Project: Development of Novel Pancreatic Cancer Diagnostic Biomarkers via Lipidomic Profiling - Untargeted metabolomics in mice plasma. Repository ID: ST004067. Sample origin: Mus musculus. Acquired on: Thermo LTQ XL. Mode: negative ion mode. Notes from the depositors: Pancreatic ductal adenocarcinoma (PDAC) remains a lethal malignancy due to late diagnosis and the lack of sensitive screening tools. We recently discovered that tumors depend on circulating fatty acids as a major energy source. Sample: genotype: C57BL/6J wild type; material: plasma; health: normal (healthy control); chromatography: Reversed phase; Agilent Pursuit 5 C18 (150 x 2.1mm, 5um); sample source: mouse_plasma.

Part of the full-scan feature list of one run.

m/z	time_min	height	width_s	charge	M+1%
97.0	17.16	3.4e4	27	-	-
219.0	17.30	3.0e4	16	-	-
141.0	17.42	2.9e4	28	-	-
452.9	17.48	1.1e5	14	-	-
238.9	17.48	9.5e4	56	-	-
306.9	17.48	8.2e4	55	-	-
130.0	17.51	5.3e4	21	-	-
249.0	17.53	1.1e6	16	-	-
316.9	17.53	7.3e5	15	-	-
129.0	17.53	1.0e5	15	-	-
113.0	17.54	1.8e6	17	-	-
181.0	17.54	5.9e5	15	-	-
155.0	17.54	3.5e5	14	-	-
384.9	17.54	2.8e5	14	-	-
227.0	17.59	2.1e5	15	-	-
310.9	17.59	1.9e5	14	-	-
378.9	17.59	1.4e5	13	-	-
295.0	17.59	1.1e5	12	-	-
242.9	17.64	4.0e5	21	-	-
159.0	17.64	3.3e5	7	-	-
160.0	17.70	5.0e4	5	-	-
159.0	17.73	3.8e5	8	-	-
161.0	17.73	2.2e5	11	-	-
288.9	17.73	2.0e5	8	-	-
262.9	17.73	8.2e4	7	-	-
145.0	17.73	6.0e4	5	-	-
147.0	17.73	5.6e4	9	-	-
131.0	17.73	4.8e4	3	-	-
175.0	17.75	1.2e6	18	-	-
304.9	17.75	2.9e5	8	-	-
189.0	17.75	2.0e5	13	-	-
164.9	17.75	1.1e5	22	-	-
173.0	17.75	6.1e4	30	-	-
378.9	17.78	4.3e4	3	-	-
139.0	17.83	5.0e4	44	-	-
105.0	18.07	3.0e4	17	-	-
304.9	18.10	3.7e4	6	-	-
105.0	18.38	2.8e4	12	-	-
304.9	18.58	3.2e4	8	-	-
147.0	18.77	2.4e4	15	-	-
378.9	18.89	3.1e4	8	-	-
219.0	19.01	2.5e4	7	-	-
378.9	19.11	3.6e4	6	-	-
184.9	19.11	3.2e4	11	-	-
147.0	19.18	2.4e4	4	-	-
213.0	19.24	3.1e4	38	-	-
378.9	19.29	3.5e4	6	-	-
130.0	19.29	3.0e4	6	-	-
213.0	19.49	2.8e4	13	-	-
130.0	19.56	2.5e4	14	-	-
147.0	19.64	2.4e4	10	-	-
219.0	19.69	2.6e4	5	-	-
147.0	19.79	2.4e4	6	-	-
213.0	19.91	3.7e4	19	-	-
